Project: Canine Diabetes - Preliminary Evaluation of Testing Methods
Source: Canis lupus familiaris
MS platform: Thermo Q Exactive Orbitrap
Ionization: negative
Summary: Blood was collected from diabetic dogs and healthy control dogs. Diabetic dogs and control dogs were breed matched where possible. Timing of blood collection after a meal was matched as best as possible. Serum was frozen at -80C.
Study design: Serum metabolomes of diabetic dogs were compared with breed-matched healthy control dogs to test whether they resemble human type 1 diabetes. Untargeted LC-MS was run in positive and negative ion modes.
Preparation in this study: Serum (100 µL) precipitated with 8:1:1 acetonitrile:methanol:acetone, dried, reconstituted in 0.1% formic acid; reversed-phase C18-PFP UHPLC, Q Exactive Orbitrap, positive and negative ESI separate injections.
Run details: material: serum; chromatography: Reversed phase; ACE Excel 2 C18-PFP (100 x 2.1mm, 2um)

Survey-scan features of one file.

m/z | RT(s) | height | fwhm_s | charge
812.5828 | 866 | 7.1e4 | 104 | -
367.2464 | 867 | 3.6e4 | 3 | -
640.2924 | 867 | 1.1e5 | 5 | 1
636.3497 | 867 | 6.7e4 | 5 | 1
558.3334 | 867 | 3.8e4 | 6 | -
138.0672 | 867 | 2.8e4 | 4 | -
199.8508 | 868 | 1.1e5 | 99 | -
580.2354 | 869 | 6.0e4 | 3 | -
839.6002 | 869 | 4.5e4 | 99 | 1
829.5778 | 870 | 5.1e4 | 98 | -
340.8588 | 870 | 3.2e4 | 30 | -
98.9389 | 870 | 1.9e5 | 100 | -
288.9410 | 870 | 2.9e4 | 3 | -
92.0836 | 871 | 5.4e4 | 12 | -
99.9254 | 872 | 3.0e5 | 25 | -
155.8656 | 872 | 8.6e4 | 135 | -
200.8508 | 872 | 3.0e4 | 20 | -
162.0488 | 873 | 4.8e4 | 250 | -
158.9408 | 873 | 4.4e4 | 62 | -
553.1315 | 873 | 3.0e4 | 32 | 1
510.1263 | 874 | 3.7e4 | 40 | -
858.6122 | 874 | 3.2e4 | 7 | -
83.9301 | 875 | 3.1e4 | 88 | -
295.2274 | 875 | 3.0e4 | 5 | -
826.5603 | 875 | 1.5e5 | 103 | -
508.3365 | 878 | 7.3e4 | 6 | 1
638.2983 | 878 | 4.1e4 | 6 | -
337.2052 | 878 | 3.3e4 | 9 | -
636.3494 | 879 | 4.0e5 | 5 | 1
558.3332 | 879 | 2.8e5 | 5 | 1
708.2805 | 879 | 9.7e4 | 6 | 1
716.2920 | 879 | 6.9e4 | 6 | 1
740.2177 | 879 | 4.6e4 | 6 | 1
704.3355 | 879 | 4.2e4 | 7 | 1
668.2881 | 879 | 4.1e4 | 4 | -
626.3223 | 879 | 3.8e4 | 6 | -
92.0832 | 880 | 6.1e4 | 6 | -
90.0093 | 883 | 5.6e4 | 7 | -
554.0468 | 884 | 1.8e5 | 4 | -
671.9835 | 884 | 1.2e5 | 4 | -
592.0220 | 884 | 1.0e5 | 3 | -
673.9817 | 884 | 9.8e4 | 3 | -
299.2590 | 884 | 9.5e4 | 4 | -
594.3788 | 884 | 3.0e4 | 4 | -
600.0532 | 884 | 4.2e5 | 4 | 1
699.9788 | 884 | 2.6e5 | 4 | 1
590.0242 | 884 | 1.1e5 | 3 | -
668.0405 | 884 | 8.7e4 | 3 | -
670.0374 | 884 | 5.4e4 | 3 | -
689.9525 | 884 | 4.7e4 | 3 | -
604.0479 | 884 | 4.5e4 | 2 | -
703.9741 | 884 | 4.4e4 | 3 | -
764.5246 | 884 | 3.1e4 | 25 | -
833.6042 | 885 | 4.6e4 | 121 | -
538.1271 | 888 | 5.9e4 | 84 | 1
882.6179 | 888 | 4.3e4 | 97 | -
165.0406 | 889 | 1.8e5 | 7 | -
153.8684 | 889 | 1.4e5 | 150 | -
240.0594 | 889 | 1.2e5 | 4 | -
223.0279 | 889 | 7.1e4 | 4 | -
241.0561 | 889 | 6.4e4 | 4 | -
806.5818 | 889 | 4.0e4 | 75 | -
507.1222 | 889 | 3.9e4 | 4 | -
285.0652 | 889 | 3.2e4 | 4 | -
510.1266 | 889 | 3.1e4 | 15 | -
269.2120 | 889 | 3.1e4 | 4 | -
339.1996 | 889 | 8.4e4 | 23 | -
345.1858 | 890 | 6.4e4 | 2 | -
311.2016 | 890 | 3.3e4 | 3 | -
116.9638 | 891 | 1.1e5 | 22 | -
215.0329 | 891 | 3.3e4 | 16 | -
92.0834 | 893 | 6.7e4 | 5 | -
299.2589 | 893 | 4.2e4 | 4 | -
636.3898 | 893 | 3.2e4 | 3 | -
99.9254 | 894 | 2.8e5 | 15 | -
876.5057 | 895 | 4.1e4 | 48 | -
215.8571 | 896 | 3.1e4 | 45 | -
117.0603 | 897 | 7.5e4 | 5 | -
116.7949 | 897 | 6.3e4 | 20 | -
899.5828 | 897 | 3.5e4 | 23 | -
840.6042 | 897 | 2.9e4 | 34 | -
297.2434 | 898 | 6.4e4 | 3 | -
249.1494 | 898 | 6.3e4 | 3 | -
904.5269 | 898 | 3.3e4 | 24 | -
110.0360 | 898 | 2.0e5 | 10 | -
147.0674 | 898 | 5.5e4 | 4 | -
172.0628 | 898 | 4.5e4 | 6 | -
194.9735 | 898 | 3.7e4 | 3 | -
111.0198 | 898 | 3.1e4 | 24 | -
113.0355 | 898 | 3.1e4 | 7 | -
127.0515 | 898 | 2.9e4 | 6 | -
109.0406 | 899 | 3.9e5 | 20 | -
148.0516 | 899 | 1.1e5 | 7 | -
171.0674 | 899 | 8.9e4 | 3 | -
186.0784 | 899 | 6.7e4 | 3 | -
150.0671 | 899 | 5.6e4 | 4 | -
191.0573 | 899 | 5.6e4 | 6 | -
125.0358 | 899 | 4.7e4 | 12 | -
177.0781 | 899 | 4.6e4 | 4 | -
104.0252 | 899 | 4.4e4 | 8 | -
